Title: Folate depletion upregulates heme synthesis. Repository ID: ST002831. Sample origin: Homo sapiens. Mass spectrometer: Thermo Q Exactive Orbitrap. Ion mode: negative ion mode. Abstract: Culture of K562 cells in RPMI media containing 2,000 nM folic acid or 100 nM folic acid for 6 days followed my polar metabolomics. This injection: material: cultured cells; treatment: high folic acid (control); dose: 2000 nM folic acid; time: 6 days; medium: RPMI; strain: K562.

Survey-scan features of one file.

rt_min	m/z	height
19.34	134.985	1.0e5
19.38	156.943	2.1e5
19.38	779.734	1.4e5
19.38	726.750	1.3e5
19.38	620.785	1.2e5
19.40	693.764	1.6e5
19.40	673.769	1.6e5
19.40	640.781	1.2e5
19.42	408.855	3.1e5
19.42	355.873	2.3e5
19.42	628.772	2.3e5
19.42	840.704	2.1e5
19.42	375.869	1.4e5
19.42	648.768	1.1e5
19.42	681.756	1.0e5
19.43	416.842	6.8e5
19.43	350.870	6.3e5
19.43	456.834	3.2e5
19.43	522.806	1.7e5
19.43	562.799	1.3e5
19.45	94.993	3.8e5
19.45	91.022	3.0e5
19.45	644.746	1.5e5
19.45	424.829	1.3e5
19.45	656.755	9.8e4
19.47	472.808	2.2e5
19.47	538.779	1.3e5
19.49	366.844	4.8e5
19.49	432.816	4.1e5
19.49	95.986	3.8e5
19.49	178.934	2.8e5
19.49	140.940	2.6e5
19.49	554.755	1.7e5
19.49	660.720	1.0e5
19.49	594.747	9.0e4
19.49	676.695	8.8e4
19.51	326.851	7.8e5
19.51	448.790	2.8e5
19.51	488.782	1.6e5
19.52	382.818	4.4e5
19.52	156.952	3.3e5
19.52	504.756	1.6e5
19.52	586.702	1.4e5
19.52	570.729	1.2e5
19.54	464.764	3.1e5
19.54	520.730	1.4e5
19.56	398.792	5.1e5
19.56	200.942	2.2e5
19.56	602.676	1.4e5
19.56	118.963	1.0e5
19.58	480.737	3.7e5
19.60	618.652	1.8e5
19.60	400.790	1.5e5
19.60	482.735	1.3e5
19.60	116.965	9.5e4
19.60	580.695	8.7e4
19.60	194.908	8.6e4
19.60	166.054	8.5e4
19.63	95.986	8.2e5
19.63	320.843	3.6e5
19.63	536.703	1.7e5
19.65	414.766	9.1e5
19.65	416.764	3.2e5
19.65	596.668	1.7e5
19.67	496.711	7.2e5
19.67	74.968	4.4e5
19.67	634.625	2.4e5
19.67	458.756	1.7e5
19.67	116.964	1.4e5
19.67	116.956	1.1e5
19.67	98.949	8.7e4
19.71	216.916	4.9e5
19.71	298.861	3.6e5
19.71	240.857	3.0e5
19.71	552.677	2.1e5
19.71	614.642	1.8e5
19.71	378.769	1.7e5
19.71	177.931	1.3e5
19.71	536.729	1.2e5
19.71	570.651	1.2e5
19.71	554.677	1.1e5
19.71	516.681	1.1e5
19.71	232.905	9.6e4
19.71	434.736	9.6e4
19.71	772.539	9.5e4
19.71	420.800	9.1e4
19.71	734.583	8.9e4
19.73	436.774	5.2e5
19.73	474.730	4.4e5
19.73	438.772	2.1e5
19.73	254.871	1.8e5
19.73	574.686	9.9e4
19.73	598.667	8.5e4
19.74	512.685	9.0e5
19.74	200.903	8.0e5
19.74	612.644	2.9e5
19.74	650.599	2.5e5
19.74	568.652	2.4e5
19.74	260.905	1.8e5
19.74	296.823	1.5e5
19.74	636.624	1.3e5
19.74	116.963	1.2e5
19.74	750.558	8.8e4
19.78	172.926	2.1e5
19.78	199.909	1.3e5
19.78	236.848	1.2e5
19.78	314.851	1.1e5
19.78	236.851	1.0e5
19.85	172.917	1.9e5
19.85	254.863	1.4e5
19.89	95.986	7.3e5
20.03	94.993	4.0e5
20.03	235.121	1.7e5
20.07	135.030	4.0e5
20.07	143.108	2.3e5
20.18	464.763	9.7e4
20.22	135.030	4.1e5
20.29	326.851	1.7e5
20.29	382.818	1.3e5
20.38	366.844	9.1e4
20.40	90.971	2.5e5
20.47	244.906	1.9e5
20.91	90.971	2.6e5
